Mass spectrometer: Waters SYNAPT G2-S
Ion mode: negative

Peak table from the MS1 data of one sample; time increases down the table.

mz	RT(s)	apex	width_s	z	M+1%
415.198	225	8.2e2	4	-	-
463.059	225	7.9e2	4	-	-
895.193	225	7.9e2	4	1	53
667.128	225	7.3e2	4	-	-
421.162	225	7.1e2	22	-	-
443.190	225	6.7e2	7	-	-
232.976	225	6.0e2	8	-	-
363.076	225	4.7e2	20	-	-
107.050	225	4.3e2	28	-	-
499.219	225	3.9e2	4	-	-
461.110	225	3.3e2	4	-	-
381.158	225	3.0e2	6	-	-
301.165	225	2.9e2	11	-	-
229.018	225	2.8e2	19	-	-
203.083	225	2.5e2	4	-	-
360.147	225	2.5e2	7	-	-
674.153	226	3.1e3	4	1	24
303.992	226	2.0e3	5	1	24
659.182	226	1.8e3	4	-	-
405.179	226	7.0e2	5	-	-
469.075	226	5.9e2	4	-	-
385.150	226	5.7e2	4	-	-
204.451	226	4.6e2	4	-	-
382.173	226	4.4e2	8	-	-
577.122	226	4.2e2	22	-	-
266.106	226	3.8e2	12	-	-
172.991	226	3.6e2	12	-	-
395.138	226	3.4e2	10	-	-
189.128	226	3.2e2	10	-	-
383.172	227	4.0e3	4	-	-
380.175	227	3.2e3	11	-	-
193.035	227	3.0e3	4	-	-
271.062	227	2.9e3	5	1	30
547.147	227	2.9e3	5	1	25
253.119	227	1.6e3	4	-	-
887.202	227	1.5e3	7	1	37
303.137	227	9.6e2	4	-	-
241.145	227	6.8e2	4	-	-
227.128	227	4.1e2	4	-	-
333.156	227	3.6e2	11	-	-
1092.268	227	2.8e2	7	-	-
415.159	227	2.4e2	9	-	-
801.300	228	2.2e3	4	-	-
965.276	228	1.1e3	6	-	-
269.139	228	1.0e3	4	-	-
714.259	228	8.7e2	3	-	-
425.147	228	7.4e2	5	-	-
1084.284	228	5.0e2	6	-	-
403.163	228	3.0e2	5	-	-
241.087	229	3.8e3	6	1	18
123.045	229	2.7e3	18	-	-
636.177	229	1.6e3	6	1	39
355.119	229	1.1e3	6	-	-
447.156	229	6.3e2	5	-	-
119.049	229	5.4e2	4	-	-
417.923	229	4.6e2	4	-	-
157.014	229	3.5e2	17	-	-
873.203	230	4.3e3	6	1	40
242.140	230	3.5e3	6	1	16
807.346	230	2.3e3	6	1	51
517.046	230	1.5e3	6	-	-
399.109	230	1.3e3	6	-	-
121.029	230	9.1e2	6	-	-
417.884	230	6.7e2	5	-	-
417.821	230	5.7e2	3	-	-
889.163	230	5.4e2	4	-	-
135.045	230	4.8e2	6	-	-
417.970	230	3.8e2	6	-	-
363.166	230	3.2e2	9	-	-
217.143	230	2.8e2	7	-	-
851.242	231	4.6e3	5	-	-
321.156	231	4.4e3	6	-	-
485.108	231	3.3e3	6	1	15
455.076	231	1.2e3	7	-	-
501.074	231	1.2e3	6	-	-
243.124	231	1.2e3	6	-	-
549.257	231	6.5e2	5	-	-
381.178	231	6.3e2	10	-	-
819.307	231	5.8e2	5	-	-
257.082	231	5.7e2	7	-	-
450.179	231	3.3e2	7	-	-
537.075	231	3.3e2	7	-	-
507.088	231	2.7e2	7	-	-
801.299	233	3.1e3	5	1	50
245.139	233	2.8e3	7	-	-
447.131	233	2.7e3	5	-	-
387.203	233	1.9e3	6	-	-
218.048	233	9.5e2	10	-	-
346.132	233	6.2e2	10	-	-
817.293	233	5.3e2	6	-	-
313.127	233	3.2e2	8	-	-
256.155	234	3.9e3	6	-	-
193.035	234	3.9e3	5	-	-
186.114	234	3.0e3	5	-	-
287.150	234	1.7e3	6	1	14
187.098	234	1.1e3	3	-	-
285.182	235	4.1e3	4	-	-
447.094	235	3.3e3	5	-	-
322.128	235	1.2e3	5	-	-
469.076	235	6.0e2	4	-	-
197.081	235	5.8e2	7	-	-
241.144	235	4.7e2	5	-	-
339.055	235	4.2e2	15	-	-
400.170	235	3.8e2	15	-	-
201.114	235	3.5e2	5	-	-
323.161	235	3.2e2	7	-	-
403.105	235	3.1e2	4	-	-
309.098	235	2.4e2	9	-	-
348.149	236	3.1e3	8	1	24
191.075	236	1.5e3	4	-	-
403.198	236	9.1e2	6	-	-
461.109	236	7.2e2	5	-	-
289.167	236	3.8e2	5	-	-
325.093	236	3.1e2	5	-	-
233.118	236	3.0e2	6	-	-
473.202	236	2.9e2	7	-	-
581.190	236	2.7e2	5	-	-
591.174	237	3.6e3	5	1	32
282.135	237	2.8e3	5	1	15
251.129	237	2.5e3	4	-	-
347.135	237	1.4e3	6	-	-
199.098	237	1.0e3	4	-	-
411.080	237	8.6e2	5	-	-
345.117	237	4.0e2	5	-	-
387.129	237	4.0e2	4	-	-
489.142	237	3.4e2	5	-	-
526.232	237	3.4e2	11	-	-
271.026	237	2.6e2	6	-	-
418.209	238	1.2e3	4	-	-
247.156	238	1.0e3	4	-	-
329.067	238	9.4e2	5	-	-
361.149	238	7.4e2	7	-	-
349.187	238	7.0e2	4	-	-
315.191	238	6.7e2	5	-	-
283.155	238	4.4e2	17	-	-
299.020	238	3.9e2	4	-	-
162.023	238	3.8e2	20	-	-
194.083	238	3.3e2	5	-	-
167.107	238	2.7e2	11	-	-
347.172	239	1.6e3	6	-	-
593.186	239	1.3e3	7	1	34
342.240	239	1.0e3	4	-	-
270.135	239	9.5e2	4	-	-
265.145	239	5.5e2	7	-	-
417.210	239	4.8e2	8	-	-
446.206	239	4.3e2	7	-	-
431.104	239	4.0e2	4	-	-
475.162	239	3.0e2	10	-	-
248.097	239	2.8e2	8	-	-
256.155	240	3.6e3	4	1	11
475.089	240	2.0e3	6	1	31
215.129	240	1.0e3	4	-	-
316.122	240	7.3e2	8	-	-
173.082	240	4.8e2	6	-	-
294.138	240	4.3e2	24	-	-
359.171	240	3.8e2	10	-	-
441.089	240	3.6e2	8	-	-
130.966	240	2.9e2	8	-	-
295.133	240	2.8e2	13	-	-
577.120	240	2.5e2	20	-	-
441.173	240	2.4e2	12	-	-
465.199	241	3.6e3	5	1	21
167.071	241	3.1e3	5	-	-
677.375	241	2.2e3	5	2	61
276.087	241	2.0e3	5	-	-
287.186	241	1.2e3	5	-	-
361.188	241	1.1e3	5	-	-
266.139	241	6.1e2	7	-	-
240.125	241	5.7e2	7	-	-
259.029	241	3.9e2	24	-	-
286.167	241	3.8e2	8	-	-
299.150	241	3.3e2	14	-	-
287.023	241	2.9e2	8	-	-
397.150	241	2.8e2	12	-	-
373.151	242	2.1e3	5	-	-
225.053	242	1.8e3	7	-	-
413.150	242	1.7e3	6	-	-
435.132	242	1.6e3	7	-	-
419.167	242	1.3e3	5	-	-
577.158	242	9.3e2	5	-	-
265.003	242	5.4e2	6	-	-
193.050	242	5.1e2	20	-	-
255.160	242	4.6e2	10	-	-
400.197	242	4.5e2	5	-	-
457.119	242	3.8e2	8	-	-
536.182	242	3.3e2	14	-	-
284.150	242	3.2e2	12	-	-
323.068	242	2.9e2	8	-	-
459.223	242	2.5e2	7	-	-
169.087	244	2.8e3	7	-	-
321.156	244	2.6e3	6	1	18
218.086	244	1.3e3	5	-	-
461.109	244	1.2e3	7	1	29
271.050	244	1.0e3	7	-	-
319.140	244	8.1e2	6	-	-
123.081	244	7.9e2	6	-	-
143.107	244	7.6e2	7	-	-
385.151	244	6.5e2	6	-	-
428.135	244	4.1e2	7	-	-
441.149	244	3.8e2	6	-	-
397.184	244	3.6e2	6	-	-
333.155	244	3.1e2	5	-	-
445.212	244	2.9e2	7	-	-
253.019	244	2.4e2	13	-	-
242.140	245	2.9e3	5	1	13
185.118	245	2.6e3	10	1	12
417.214	245	9.5e2	7	-	-
425.183	245	8.1e2	8	-	-
463.179	245	5.6e2	9	-	-
213.113	245	5.4e2	10	-	-
471.187	245	4.7e2	7	-	-
307.135	245	2.8e2	10	-	-
421.152	245	2.8e2	10	-	-
311.114	246	3.9e3	5	1	19
401.182	246	2.3e3	4	1	24
507.149	246	1.4e3	4	-	-
347.135	246	9.6e2	5	-	-
252.033	246	7.7e2	23	-	-
123.118	246	7.2e2	4	-	-
415.199	246	6.2e2	9	-	-
280.118	246	5.2e2	4	-	-
463.124	246	5.1e2	12	-	-
271.064	246	4.7e2	29	-	-
259.154	246	4.7e2	8	-	-
526.039	246	3.6e2	50	-	-
601.175	246	3.0e2	4	-	-
253.038	246	2.7e2	20	-	-
499.088	246	2.7e2	9	-	-
477.104	247	9.1e2	10	1	17
399.167	247	7.8e2	6	-	-
332.081	247	7.1e2	4	-	-
429.213	247	6.0e2	7	-	-
411.077	247	5.4e2	4	-	-
241.109	247	3.4e2	6	-	-
184.098	248	2.3e3	4	-	-
418.209	248	2.1e3	5	-	-
193.035	248	1.1e3	5	-	-
375.165	248	9.7e2	7	-	-
228.125	248	8.3e2	9	-	-
390.148	248	6.3e2	15	-	-
281.140	248	5.8e2	5	-	-
295.130	248	5.5e2	4	-	-
379.013	248	4.9e2	26	-	-
317.198	248	3.5e2	12	-	-
365.199	248	2.8e2	4	-	-
389.145	249	2.1e3	6	1	19
449.109	249	1.4e3	5	1	23
383.171	249	1.3e3	4	-	-
196.098	249	1.0e3	6	-	-
186.114	249	8.9e2	4	-	-
267.125	249	5.6e2	7	-	-
169.123	249	2.7e2	8	-	-
266.104	250	2.2e3	5	-	-
239.128	250	1.6e3	4	-	-
305.124	250	1.5e3	4	-	-
273.007	250	1.4e3	23	1	16
625.143	250	1.2e3	16	-	-
297.098	250	1.1e3	4	-	-
113.024	250	1.1e3	6	-	-
475.088	250	8.4e2	6	1	27
172.077	250	7.8e2	17	-	-
307.130	250	5.5e2	4	-	-
519.150	250	5.3e2	7	1	34
281.103	250	5.1e2	5	-	-
453.178	250	4.5e2	4	-	-
491.083	250	4.4e2	13	-	-
426.192	250	3.5e2	7	-	-
313.167	250	3.4e2	7	-	-
443.154	250	2.8e2	13	-	-
284.033	250	2.8e2	17	-	-
421.167	250	2.5e2	8	-	-
322.132	250	2.5e2	8	-	-
411.167	250	2.4e2	11	-	-
219.139	251	2.5e3	4	1	12
404.211	251	2.2e3	5	-	-
139.076	251	1.6e3	4	-	-
405.215	251	1.2e3	4	-	-
199.097	251	1.1e3	8	-	-
201.128	251	1.0e3	4	-	-
331.117	251	9.8e2	4	1	34
289.129	251	8.6e2	4	-	-
299.055	251	6.9e2	5	-	-
270.061	251	6.8e2	17	-	-
511.123	251	5.4e2	4	-	-
203.083	251	3.1e2	25	-	-
275.023	251	2.6e2	26	-	-
393.157	251	2.5e2	12	-	-
403.163	251	2.4e2	8	-	-
214.108	252	4.6e3	5	1	8
201.113	252	8.0e2	6	-	-
282.096	252	5.7e2	7	-	-
242.996	252	4.1e2	24	-	-
405.175	252	3.5e2	15	-	-
483.223	252	2.7e2	6	-	-
100.003	252	2.6e2	6	-	-
173.081	253	2.2e3	5	-	-
377.181	253	1.5e3	5	1	23
129.091	253	8.2e2	6	-	-
346.133	253	5.8e2	16	-	-
265.144	253	5.2e2	7	-	-
249.077	253	4.8e2	5	-	-
236.091	253	4.1e2	5	-	-
477.143	253	3.1e2	6	-	-
297.170	253	2.9e2	6	-	-
251.128	255	1.5e3	5	-	-
243.124	255	1.3e3	5	-	-
371.172	255	1.3e3	5	-	-
667.152	255	5.5e2	5	-	-
429.177	255	5.5e2	10	-	-
342.181	255	5.1e2	6	-	-
886.416	255	4.9e2	8	2	78
474.084	255	4.1e2	6	-	-
225.113	255	3.4e2	6	-	-
351.183	255	3.3e2	7	-	-
696.181	255	2.8e2	24	-	-
389.146	256	3.1e3	5	-	-
311.056	256	1.6e3	6	-	-
184.097	256	1.4e3	8	1	20
337.036	256	8.5e2	8	1	19
411.127	256	7.6e2	6	-	-
278.103	256	6.2e2	5	-	-
391.199	256	4.1e2	10	-	-
517.098	256	3.8e2	7	-	-
323.058	256	3.3e2	26	-	-
349.185	256	3.1e2	7	-	-
376.145	256	2.8e2	12	-	-
359.171	257	1.1e3	6	1	19
268.036	257	8.9e2	8	-	-
399.167	257	4.6e2	8	-	-
347.170	257	4.5e2	7	-	-
301.165	257	2.5e2	13	-	-
171.102	258	3.5e3	4	1	9
361.150	258	2.8e3	5	1	19
137.024	258	2.7e3	7	1	9
903.295	258	2.6e3	4	1	38
268.155	258	1.1e3	4	-	-
373.149	258	8.7e2	5	-	-
295.155	258	4.8e2	6	-	-
339.204	258	4.4e2	3	-	-
604.242	258	4.2e2	11	-	-
315.181	258	3.5e2	20	-	-
289.165	258	3.3e2	10	-	-
127.113	258	2.8e2	5	-	-
521.159	258	2.7e2	8	-	-
230.082	258	2.6e2	10	-	-
676.241	258	2.4e2	4	-	-
453.175	259	3.6e3	5	-	-
793.365	259	2.3e3	4	-	-
254.140	259	2.0e3	9	1	17
153.092	259	9.5e2	6	-	-
345.155	259	7.6e2	8	-	-
485.113	259	6.5e2	4	-	-
431.192	259	6.0e2	8	-	-
207.012	259	3.7e2	38	-	-
236.083	259	3.2e2	8	-	-
303.218	259	2.6e2	5	-	-
433.114	260	2.0e3	5	1	25
387.166	260	1.1e3	5	-	-
219.064	260	7.4e2	4	-	-
637.142	260	4.7e2	28	1	46
455.096	260	4.6e2	5	-	-
447.092	260	4.1e2	4	-	-
273.077	260	3.8e2	4	-	-
433.207	260	3.4e2	15	-	-
359.164	260	3.4e2	7	-	-
579.120	260	3.3e2	11	-	-
264.124	260	3.0e2	7	-	-
753.293	260	2.6e2	4	-	-
243.080	261	2.8e3	4	1	13
277.130	261	1.7e3	4	-	-
347.133	261	1.1e3	5	-	-
413.105	261	7.2e2	4	-	-
209.093	261	6.3e2	4	-	-
227.128	261	6.1e2	6	-	-
271.118	261	6.0e2	4	-	-
311.068	261	5.7e2	4	-	-
139.112	261	3.7e2	4	-	-
157.122	261	3.5e2	8	-	-
385.150	262	1.8e3	7	1	17
284.150	262	1.5e3	4	-	-
199.096	262	1.4e3	7	-	-
407.192	262	6.2e2	8	-	-
441.177	262	5.2e2	9	1	38
165.103	262	4.2e2	5	-	-
239.128	262	3.7e2	6	-	-
455.189	262	3.6e2	9	-	-
558.137	262	2.7e2	19	-	-
485.168	263	1.6e3	5	1	27
245.139	263	1.3e3	7	-	-
155.107	263	1.0e3	6	-	-
244.156	263	9.6e2	6	-	-
292.117	263	8.9e2	6	-	-
257.101	263	6.8e2	5	-	-
231.160	263	6.2e2	4	-	-
271.191	263	5.3e2	5	-	-
277.166	263	5.3e2	8	-	-
405.177	263	5.1e2	6	-	-
253.145	263	2.4e2	7	-	-
321.156	264	2.7e3	6	1	22
186.113	264	8.4e2	4	-	-
